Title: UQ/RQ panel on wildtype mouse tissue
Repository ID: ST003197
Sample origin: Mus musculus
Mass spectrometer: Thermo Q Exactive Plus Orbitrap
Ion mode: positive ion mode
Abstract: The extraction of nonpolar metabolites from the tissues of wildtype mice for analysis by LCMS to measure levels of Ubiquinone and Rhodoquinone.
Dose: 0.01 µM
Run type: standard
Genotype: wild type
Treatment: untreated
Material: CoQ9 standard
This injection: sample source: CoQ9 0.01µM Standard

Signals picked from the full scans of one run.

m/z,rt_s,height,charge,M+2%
645.5,566,1.5e4,-,-
646.8,566,1.2e4,-,-
815.6,566,1.2e4,-,-
673.5,567,1.9e4,-,-
888.7,567,1.2e4,-,-
757.6,567,1.1e4,-,-
832.6,567,1.1e4,-,-
970.7,567,1.1e4,-,-
601.5,567,1.0e4,-,-
704.5,567,1.0e4,-,-
741.6,567,9.7e3,-,-
656.5,567,9.2e3,-,-
659.5,567,1.1e4,-,-
782.7,567,1.0e4,-,-
661.5,567,9.7e3,-,-
629.5,567,1.5e4,-,-
829.6,567,1.2e4,-,-
798.6,567,9.6e3,-,-
676.5,567,8.9e3,-,-
771.6,567,1.2e4,-,-
826.6,567,9.1e3,-,-
618.6,567,8.7e3,-,-
657.5,567,1.5e4,-,-
714.7,567,1.1e4,-,-
833.6,567,1.0e4,-,-
701.5,567,8.6e3,-,-
943.7,567,2.3e4,-,-
857.7,567,2.1e4,-,-
696.6,567,2.1e4,1,-
845.6,567,1.2e4,-,-
757.6,567,1.1e4,-,-
782.6,567,9.9e3,-,-
638.6,567,1.7e4,1,-
957.7,568,1.1e4,-,-
699.4,568,1.0e4,-,-
656.5,568,9.7e3,-,-
628.5,568,2.0e4,-,-
877.7,568,1.1e4,1,-
899.7,568,2.4e4,-,-
657.5,568,1.6e4,-,-
